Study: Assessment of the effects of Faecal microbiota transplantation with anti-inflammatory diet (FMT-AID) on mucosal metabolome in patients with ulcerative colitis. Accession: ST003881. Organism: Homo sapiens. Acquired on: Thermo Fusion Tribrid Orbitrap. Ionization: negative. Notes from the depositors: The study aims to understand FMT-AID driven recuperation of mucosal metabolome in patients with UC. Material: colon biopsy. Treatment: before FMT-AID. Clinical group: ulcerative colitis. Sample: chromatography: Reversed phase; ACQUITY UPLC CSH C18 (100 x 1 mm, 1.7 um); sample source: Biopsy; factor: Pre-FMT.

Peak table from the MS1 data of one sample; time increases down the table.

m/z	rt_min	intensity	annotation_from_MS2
651.0976	4.54	1.9e5
287.0887	4.57	1.1e5
116.9284	4.60	1.1e6
174.9560	4.66	9.6e5
595.1424	4.69	2.1e5
611.1374	4.69	1.1e5
225.0882	4.69	1.1e5
309.1094	4.75	1.7e5	Glutamyltyrosine, C14H18N2O6 [M-H]-
112.9855	4.81	1.1e6
572.1151	4.81	2.5e5	C19H23N7O12P-
263.0093	4.84	1.5e5
91.0035	4.90	5.5e6
218.1034	4.93	1.3e6
286.0910	4.93	1.3e5
91.0035	4.99	5.5e6
239.9031	5.08	1.2e5
91.0035	5.11	5.5e6
415.2313	5.14	2.9e5	C17H31N6O6-
91.0035	5.17	5.6e6
117.0555	5.28	7.2e5
382.1006	5.28	1.4e5	S-N6-succinyladenosine, C14H17N5O8 [M-H]-
588.1101	5.28	1.0e5
91.0035	5.34	5.6e6
145.0505	5.34	2.4e5
116.9284	5.40	1.1e6
203.0826	5.40	6.3e5	C11H11N2O2-
271.0702	5.40	5.5e5	C12H12N2NaO4-
339.0576	5.40	1.4e5
333.0407	5.40	1.3e5
186.0560	5.46	3.8e5	C11H8NO2-
245.1297	5.46	2.7e5
277.0654	5.46	1.6e5
291.1352	5.46	1.6e5
142.0661	5.46	1.1e5
541.2994	5.52	2.2e5	C24H41N6O8-
240.9942	5.52	1.6e5
181.0506	5.55	1.7e5
112.9855	5.61	1.1e6
116.9284	5.61	1.1e6
190.0543	5.64	2.1e6
258.0419	5.64	1.9e5	C8H13NNaO5S-
91.0035	5.70	5.7e6
91.0035	5.82	5.6e6
116.9284	5.85	1.1e6
91.0035	5.88	5.7e6
410.1571	5.94	1.3e5	C18H24N3O8-
515.2837	5.97	1.7e5	C22H39N6O8-
91.0035	5.99	5.4e6
259.1301	5.99	4.7e5	C11H19N2O5-
138.0559	5.99	1.7e5
392.1201	6.08	1.6e5	C15H22NO11-
91.0035	6.11	5.5e6
112.9855	6.17	1.2e6
91.0035	6.20	5.5e6
146.9658	6.23	1.9e5
91.0035	6.26	5.6e6
112.9855	6.26	1.3e6
116.9284	6.26	1.1e6
178.0509	6.26	2.3e5	C9H8NO3-
293.1145	6.32	2.1e5
174.9560	6.38	1.1e6
263.1039	6.38	1.6e5
310.9312	6.41	1.0e5
312.1567	6.62	1.8e5	C14H22N3O5-
758.8694	6.62	1.4e5
91.0035	6.68	5.6e6
650.7915	6.68	3.0e5
194.0459	6.71	2.2e6	C9H9NO4 [M-H]-
159.0662	6.73	1.5e5
91.0035	6.76	5.6e6
262.0335	6.79	1.2e5
89.0243	6.82	1.2e6
91.0035	6.88	5.7e6
434.1306	6.88	1.1e5	C17H24NO12-
89.0243	6.94	1.3e6
91.0035	7.00	5.6e6
91.0035	7.09	5.6e6
89.0243	7.12	1.3e6
241.1195	7.12	2.3e5	C11H17N2O4-
180.9732	7.12	1.4e5
112.9855	7.15	1.2e6
165.0192	7.15	2.9e5
91.0035	7.18	5.6e6
221.9469	7.18	2.2e5
158.0822	7.18	1.3e5
116.9284	7.24	1.0e6
131.0712	7.24	2.6e5
89.0243	7.27	1.2e6
460.2415	7.30	1.1e6	C19H34N5O8-
89.0243	7.39	1.2e6	C3H5O3-
116.9284	7.44	1.1e6
91.0035	7.50	5.6e6
186.1135	7.50	1.4e5
192.0666	7.50	1.1e5
130.9440	7.53	6.1e5
115.9205	7.53	6.0e5
329.1244	7.56	3.6e5	C15H21O8-
340.2243	7.56	1.1e5
112.9855	7.59	1.2e6
130.9441	7.59	6.2e5
91.0035	7.68	5.5e6
89.0242	7.68	1.1e6	C3H5O3-
208.0615	7.71	2.1e5
183.0662	7.74	3.0e5	C9H11O4-
179.0349	7.74	1.5e5
173.0819	7.80	3.0e5	C8H13O4-
112.9855	7.83	1.1e6
116.9284	7.83	1.1e6
449.2043	7.83	8.0e5	C21H29N4O7-
724.3257	7.83	3.3e5
202.1085	7.83	3.0e5	C9H16NO4-
129.0556	7.89	1.6e5
91.0035	7.98	5.5e6
815.9216	8.01	1.4e5
236.0929	8.01	1.2e5
171.0662	8.04	5.1e5	C8H11O4-
89.0243	8.07	1.0e6
116.9284	8.07	1.0e6
343.1400	8.16	2.9e6	C16H23O8-
333.1112	8.16	2.6e5
261.1345	8.16	1.6e5	C12H21O6-
91.0035	8.18	5.5e6
297.1345	8.18	3.1e5	C15H21O6-
211.0547	8.18	2.2e5	C9H11N2O2S-
173.0819	8.18	1.5e5	C8H13O4-
193.0507	8.30	2.6e7
261.0383	8.30	2.1e6
409.0908	8.30	5.0e5
323.0088	8.30	3.3e5
121.0294	8.30	3.3e5
329.0257	8.30	2.4e5
149.0607	8.30	2.1e5
278.0284	8.30	1.6e5
121.0658	8.30	1.4e5	C8H9O-
289.0388	8.30	1.1e5	C11H13O7S-
292.9762	8.30	1.1e5
477.0782	8.30	1.0e5
193.0453	8.33	1.2e5
193.0549	8.33	1.0e5
91.0036	8.36	4.8e6
187.0976	8.39	1.1e6	C9H15O4-
137.0243	8.42	1.3e5	C7H5O3-
359.1251	8.45	6.5e5	C18H19N2O6-
145.0869	8.45	1.8e5
91.0035	8.48	5.4e6
91.0035	8.54	5.2e6
130.9440	8.54	9.3e5
232.0594	8.60	1.7e5
214.1449	8.60	1.5e5	C11H20NO3-
115.9205	8.63	9.0e5
319.1665	8.66	1.6e5	C17H23N2O4-
172.9913	8.72	1.7e5	C6H6O4S [M-H]-
258.1712	8.72	1.3e5
159.1026	8.72	1.1e5
454.2214	8.75	1.5e5	C19H37NO9P-
207.0663	8.78	1.8e6
275.0539	8.78	2.1e5
201.1132	8.81	2.4e5
91.0035	8.84	5.2e6
89.0243	8.84	7.9e5
112.9854	8.89	1.4e6
294.9860	8.89	1.0e5
192.9288	8.92	1.1e5
239.1290	8.92	1.1e5
228.1606	8.95	2.9e5	C12H22NO3-
329.1906	8.95	1.2e5
130.9440	8.98	1.0e6
159.1026	8.98	1.0e5
310.9311	9.01	1.4e5
115.9205	9.04	9.5e5
242.9436	9.04	2.7e5
272.1869	9.04	1.5e5
248.9606	9.10	1.7e5
251.0926	9.10	1.7e5	C13H15O5-
221.0820	9.16	2.1e5
215.1289	9.16	1.9e5
130.9440	9.19	1.1e6
349.2022	9.19	2.5e5
429.2131	9.19	2.4e5	C21H33O9-
242.1763	9.25	4.7e6	C13H24NO3-
115.9205	9.25	1.1e6
313.1196	9.25	1.0e6	C17H17N2O4-
310.1638	9.25	3.2e5
193.0870	9.28	8.9e5
369.2284	9.28	5.8e5	TXB2, C20H34O6 [M-H]-
390.2499	9.28	5.7e5
251.1290	9.28	3.4e5	C14H19O4-
249.1134	9.28	1.9e5
462.2991	9.28	1.6e5	C23H46NO6P [M-H]-
253.1446	9.31	2.5e5	C14H21O4-
286.2025	9.31	2.4e5
251.0926	9.31	2.4e5
207.1027	9.31	2.1e5
380.2211	9.31	1.1e5
130.9440	9.34	1.2e6
351.2179	9.37	8.8e6
660.1679	9.37	1.1e6
419.2053	9.37	6.2e5
387.1945	9.37	4.7e5
414.2135	9.37	4.4e5
333.2073	9.37	4.0e5
451.1431	9.37	3.3e5
315.1967	9.37	2.0e5	C20H27O3-
646.1887	9.37	1.9e5
329.2335	9.37	1.7e5
389.1916	9.37	1.4e5
173.1182	9.37	1.0e5
309.1709	9.40	1.2e6	C17H25O5-
187.0070	9.40	5.4e5	C7H7O4S-
419.1846	9.40	1.0e5
116.9284	9.43	1.1e6
100.9334	9.43	1.1e6
353.2334	9.43	8.7e5	C20H33O5-
429.2130	9.43	2.3e5	C21H33O9-
229.1446	9.43	1.6e5
513.2455	9.43	1.1e5
367.2127	9.46	1.7e6	C20H31O6-
130.9440	9.46	1.6e6
403.1895	9.46	1.8e5
430.2082	9.46	1.2e5
420.2505	9.49	1.9e7	C22H34N3O5-
374.2450	9.49	2.5e6	C21H32N3O3-
410.2219	9.49	6.3e5
506.1963	9.52	6.5e5
437.2405	9.52	4.6e5
207.1391	9.52	2.0e5
459.2025	9.55	3.6e5
668.4286	9.55	1.2e5
309.1710	9.58	3.6e6	C17H25O5-
239.1290	9.58	3.2e5	C13H19O4-
236.1055	9.58	2.0e5
377.1582	9.58	1.5e5	C18H26NaO7-
221.1547	9.58	1.2e5
227.1290	9.58	1.1e5
293.1761	9.61	6.8e6
91.0035	9.61	4.2e6
361.1633	9.61	3.0e5
377.2334	9.61	1.1e5
568.3621	9.63	2.4e6
333.2072	9.63	1.2e6
320.2232	9.63	2.5e5	C19H30NO3-
315.1967	9.63	1.8e5	C20H27O3-
636.3498	9.63	1.3e5
91.0035	9.66	4.0e6
379.2491	9.69	1.2e6	1a,1b-dihomo-PGE2 (LMFA03010155), C22H36O5 [M-H]-
187.1339	9.69	6.4e5	C10H19O3-
431.2207	9.69	3.8e5
393.2284	9.69	2.8e5
345.2283	9.69	2.5e5	C18H33O6-
467.2651	9.69	1.3e5	C25H39O8-
91.0035	9.72	3.9e6
395.2440	9.72	3.7e6	C22H35O6-
327.2331	9.72	2.1e6	C22H31O2-
459.2025	9.72	5.0e5
450.2991	9.72	4.4e5	C22H45NO6P-
441.2494	9.72	3.0e5	C23H37O8-
263.1654	9.72	2.8e5	C16H23O3-
270.2076	9.72	1.7e5
231.1603	9.72	1.4e5
458.2397	9.72	1.2e5
449.1738	9.72	1.2e5
413.2182	9.72	1.1e5
433.2178	9.72	1.0e5
194.0822	9.75	2.5e5
435.2502	9.78	1.4e7	C23H35N2O6-
471.2268	9.78	6.7e5	C23H36ClN2O6-
351.2178	9.78	3.9e5	C20H31O5-
291.1603	9.78	2.2e5	C17H23O4-
507.2716	9.78	1.7e5
503.2376	9.78	1.5e5	C24H36N2NaO8-
498.2458	9.78	1.2e5
130.9441	9.81	1.1e6
249.1497	9.81	1.4e5	C15H21O3-
480.3097	9.87	9.3e6
390.2399	9.87	7.5e5	C21H32N3O4-
433.2346	9.87	5.5e5
548.2971	9.87	2.8e5
403.1583	9.87	1.8e5
267.1140	9.90	8.8e5	C16H15N2O2-
388.3433	9.93	5.7e5
335.2228	9.93	2.4e5
281.1549	9.93	1.5e5
371.2205	9.93	1.1e5
303.2331	9.99	6.2e6
266.1035	9.99	1.6e6
361.2385	9.99	1.5e5	C22H33O4-
311.2228	10.02	1.5e5
130.9440	10.05	1.5e6
115.9205	10.05	1.3e6
100.9334	10.08	1.3e6
279.1967	10.08	9.7e5	FA 17:3;O, C17H28O3 [M-H]-
233.1548	10.08	7.4e5
279.2331	10.08	2.5e5
453.3335	10.08	1.3e5
275.1654	10.08	1.1e5
277.1447	10.14	1.4e5	C16H21O4-
391.2703	10.14	1.1e5
343.2491	10.17	4.0e5	C19H35O5-
91.0035	10.20	4.3e6
100.9335	10.20	1.2e6
115.9206	10.20	1.1e6
379.1580	10.20	1.4e5
281.2124	10.23	1.7e5
311.1688	10.26	3.0e6	C17H27O3S-
297.1532	10.26	1.1e6	C16H25O3S-
293.2124	10.26	2.1e5
315.2542	10.26	1.6e5	C18H35O4-
594.3779	10.26	1.4e5	LPC 20:1, C28H56NO7P [M+HCOO]-
467.3491	10.26	1.3e5
265.1481	10.29	8.2e5	C12H26O4S [M-H]-
317.2123	10.29	5.7e5
451.3542	10.29	1.4e5
275.1689	10.32	1.0e5	C14H27O3S-
326.1878	10.35	6.3e5
506.3252	10.35	4.2e5
269.2124	10.35	2.1e5
298.1565	10.35	1.9e5
313.1646	10.38	1.3e5
619.2892	10.38	1.3e5	LPI 20:4, C29H49O12P [M-H]-
271.2281	10.41	7.2e5	C16H31O3-
295.2281	10.44	3.6e6
481.3648	10.44	2.3e6
130.9441	10.44	1.1e6
115.9206	10.44	9.8e5
250.1450	10.44	4.6e5
567.3108	10.44	3.3e5
471.3360	10.44	2.3e5
498.3550	10.44	2.1e5
363.2154	10.44	1.2e5
307.2281	10.47	3.7e5
346.1449	10.47	2.3e5
319.2280	10.50	6.6e6
91.0035	10.50	4.0e6
276.1607	10.50	8.0e5
329.2487	10.50	3.3e5
371.2440	10.50	2.0e5	C20H35O6-
387.2154	10.50	2.0e5
343.2279	10.52	6.7e5
655.3605	10.52	1.6e5	C36H51N2O9-
115.9206	10.58	1.0e6
419.3015	10.58	2.0e5
417.2859	10.58	1.5e5
297.2437	10.61	4.0e5
498.2627	10.61	4.0e5	LPE 20:5, C25H42NO7P [M-H]-
321.2437	10.64	1.0e6
345.2436	10.64	8.0e5	C22H33O3-
347.1716	10.64	6.0e5
437.2910	10.64	1.8e5
391.2854	10.64	1.3e5
538.3151	10.70	2.3e5
464.3148	10.73	5.4e6
551.3857	10.73	2.7e5	Antioxidant 1024, C34H52N2O4 [M-H]-
450.2628	10.73	2.3e5	LPE 16:1, C21H42NO7P [M-H]-
327.1802	10.73	1.5e5
325.1845	10.76	3.3e6	C18H29O3S-
339.2000	10.76	1.6e6
130.9440	10.76	1.3e6
305.2488	10.76	1.6e5
329.2487	10.82	8.5e5	C22H34O2 [M-H]-
436.3434	10.85	4.8e5	C26H46NO4-
323.2594	10.85	4.0e5
297.2437	10.85	2.8e5
524.2784	10.88	1.3e6	LPE 22:6, C27H44NO7P [M-H]-
100.9335	10.88	1.1e6
564.3308	10.88	9.1e5	LPC 18:2, C26H50NO7P [M+HCOO]-
588.3308	10.88	7.5e5	LPC 20:4, C28H50NO7P [M+HCOO]-
347.2593	10.88	6.3e5
500.2785	10.91	5.0e6
91.0035	10.91	3.9e6
299.2593	10.91	9.0e5
476.2784	10.94	1.4e6	LPE 18:2, C23H44NO7P [M-H]-
466.3303	11.00	4.1e5
249.1498	11.03	1.8e5	C15H21O3-
490.3305	11.03	1.8e5	C25H49NO6P-
513.2753	11.06	2.5e5	C23H47O8P2-
747.5663	11.06	2.2e5
804.5769	11.06	2.2e5
802.5612	11.06	1.3e5
748.5296	11.06	1.3e5	C43H75NO7P-
584.5263	11.06	1.3e5
826.5613	11.06	1.1e5
526.2941	11.09	1.1e6	LPE 22:5, C27H46NO7P [M-H]-
495.3094	11.09	9.3e5
485.2819	11.09	1.3e5
540.3309	11.12	4.1e6
281.2488	11.15	2.9e5
271.2281	11.15	1.4e5
452.2784	11.18	2.9e6	LPE 16:0, C21H44NO7P [M-H]-
502.2940	11.18	3.5e5	LPE 20:3, C25H46NO7P [M-H]-
333.2565	11.21	1.5e6	C18H38O3P-
391.2257	11.21	1.4e5
701.4274	11.24	2.1e5	C40H61O10-
655.4220	11.24	1.8e5
473.2828	11.24	1.0e5
115.9205	11.27	1.1e6
528.3097	11.27	6.6e5	LPE 22:4, C27H48NO7P [M-H]-
695.4280	11.30	1.4e6	Antioxidant 697, C40H60N2O8 [M-H]-
566.3465	11.30	1.4e6	LPC 18:1, C26H52NO7P [M+HCOO]-
478.2941	11.36	4.5e6	LPE 18:1, C23H46NO7P [M-H]-
693.4124	11.36	2.7e5	C40H57N2O8-
